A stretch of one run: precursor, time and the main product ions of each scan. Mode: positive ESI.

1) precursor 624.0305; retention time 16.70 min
# Peak m/z,height [%]
622.0287,100
558.0140,4
540.0043,12
477.9877,5
475.9915,3
455.9848,2
413.9751,2
393.9695,3
331.9524,2

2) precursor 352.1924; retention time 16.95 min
# Peak m/z,height [%]
311.0683,28
286.0952,19
285.0863,100
267.0787,31
261.0859,17
226.0004,36
211.0038,18
198.0358,18
197.9797,24
195.0195,20

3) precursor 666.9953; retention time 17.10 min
# Peak m/z,height [%]
623.0295,13
622.0277,100
540.0124,7
498.0554,5
477.9843,10
433.8984,5
355.1819,4
328.0193,4
291.9494,5
265.9518,5

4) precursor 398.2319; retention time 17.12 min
# Peak m/z,height [%]
393.9622,18
375.9589,14
373.9674,12
311.9470,16
269.9386,13
253.9925,13
247.9278,16
133.9696,29
115.9594,100
113.9646,18

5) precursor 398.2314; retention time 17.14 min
# Peak m/z,height [%]
395.9593,15
393.9703,17
373.9678,15
351.9583,12
331.9505,23
247.9333,13
185.9517,13
133.9680,49
115.9591,100
113.9627,14

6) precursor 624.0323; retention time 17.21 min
# Peak m/z,height [%]
624.0306,2
622.0288,100
558.0137,3
541.0051,2
540.0039,13
477.9881,5
475.9911,3
455.9857,2
393.9697,3

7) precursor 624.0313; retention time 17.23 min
# Peak m/z,height [%]
622.0286,100
558.0137,4
540.0042,13
477.9881,5
475.9916,3
455.9854,3
415.9715,2
413.9756,2
393.9694,3

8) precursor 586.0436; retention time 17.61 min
# Peak m/z,height [%]
586.0426,31
558.0118,100
475.9942,19
458.9819,16
455.9800,20
413.9836,16
334.9969,16
293.1835,15
268.9815,15
237.1640,18

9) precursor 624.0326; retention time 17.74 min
# Peak m/z,height [%]
624.0316,2
622.0288,100
558.0142,4
540.0046,11
477.9878,5
475.9919,3
455.9865,2
393.9695,3

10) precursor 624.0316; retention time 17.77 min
# Peak m/z,height [%]
622.0291,100
558.0145,4
540.0046,12
477.9880,5
475.9918,3
455.9853,2
415.9700,2
393.9690,3

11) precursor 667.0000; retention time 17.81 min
# Peak m/z,height [%]
622.0284,100
521.5582,9
462.9426,9
434.9841,12
397.9297,9
380.1624,10
307.8340,9
297.1656,9
217.1008,10
130.0758,9

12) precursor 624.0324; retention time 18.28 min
# Peak m/z,height [%]
624.0322,2
622.0286,100
558.0149,5
540.0046,14
477.9886,5
475.9922,3
455.9861,3
413.9753,2
393.9680,4

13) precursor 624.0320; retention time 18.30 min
# Peak m/z,height [%]
624.0306,3
622.0286,100
558.0148,5
540.0048,13
477.9888,6
475.9920,4
455.9863,3
415.9720,3
413.9761,3
393.9697,4

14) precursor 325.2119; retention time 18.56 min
# Peak m/z,height [%]
325.2126,100
285.2759,20
277.1571,10
267.2047,11
263.1263,11
197.8765,14
163.0744,13
149.1305,11
149.0243,12
94.0724,12

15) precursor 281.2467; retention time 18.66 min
# Peak m/z,height [%]
235.8435,7
217.1007,7
182.1092,12
162.1314,7
150.0262,15
149.1315,8
149.0220,100
136.1319,6
135.1167,11
122.0666,7

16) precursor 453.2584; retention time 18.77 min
# Peak m/z,height [%]
453.2596,100
343.2324,12
330.1826,11
322.1843,12
281.1486,12
235.2117,15
211.1438,27
165.1222,13
137.0400,12
129.9622,12

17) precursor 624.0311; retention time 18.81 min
# Peak m/z,height [%]
624.0302,2
622.0283,100
558.0141,4
540.0036,11
477.9873,5
475.9911,3
455.9849,3
393.9681,3

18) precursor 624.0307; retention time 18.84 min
# Peak m/z,height [%]
624.0302,2
622.0284,100
558.0142,3
540.0040,11
477.9868,5
475.9913,2
455.9850,3
393.9684,3

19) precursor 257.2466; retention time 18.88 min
# Peak m/z,height [%]
189.0244,68
187.1108,76
186.1305,63
163.1503,61
159.1384,63
147.1200,64
135.0670,65
130.1164,66
102.0905,100
100.0822,76

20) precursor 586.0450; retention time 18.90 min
# Peak m/z,height [%]
586.0417,39
558.0107,100
496.0080,14
494.0024,13
475.9936,15
455.9778,15
393.9662,16
351.9561,12
301.1401,23
288.9893,10

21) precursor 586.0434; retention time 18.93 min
# Peak m/z,height [%]
586.0430,78
559.0172,16
558.0158,100
475.9873,27
455.9796,24
398.1077,16
351.9557,17
331.9536,18
317.1698,15
247.9394,15

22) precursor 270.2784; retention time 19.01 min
# Peak m/z,height [%]
270.2791,57
258.1943,85
201.1642,100
163.1121,45
162.1026,33
149.0962,60
119.0857,69
111.0798,42
105.0721,36
97.0625,49

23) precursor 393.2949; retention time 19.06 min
# Peak m/z,height [%]
391.2054,3
349.2430,4
322.2478,4
229.1536,4
227.1788,4
164.0887,4
151.0283,4
150.0277,11
149.0230,100
121.0311,4

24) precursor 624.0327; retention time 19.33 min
# Peak m/z,height [%]
624.0329,2
622.0286,100
558.0145,4
540.0052,13
477.9882,5
475.9927,3
455.9860,3
413.9746,2
393.9694,3

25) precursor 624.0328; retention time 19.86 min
# Peak m/z,height [%]
624.0324,2
622.0288,100
558.0154,4
541.0070,2
540.0046,11
477.9876,5
475.9926,3
455.9865,3
415.9713,2
393.9691,4

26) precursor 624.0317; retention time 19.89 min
# Peak m/z,height [%]
624.0323,2
622.0292,100
558.0146,3
540.0052,12
477.9879,5
475.9933,3
455.9867,2
393.9710,3

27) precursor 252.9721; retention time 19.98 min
# Peak m/z,height [%]
175.9841,6
171.0331,6
135.9678,10
133.9725,11
131.0069,6
119.9554,34
117.9589,67
116.9827,6
116.9598,9
115.9629,100

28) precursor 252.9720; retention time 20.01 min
# Peak m/z,height [%]
230.0220,10
229.0733,10
151.9767,10
148.9897,10
144.8841,10
133.9668,52
119.9520,18
117.9584,87
116.9640,15
115.9616,100

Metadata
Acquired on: maXis
This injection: run type: blank
Project: Cave Bacteria Metabolic Profiling
Accession: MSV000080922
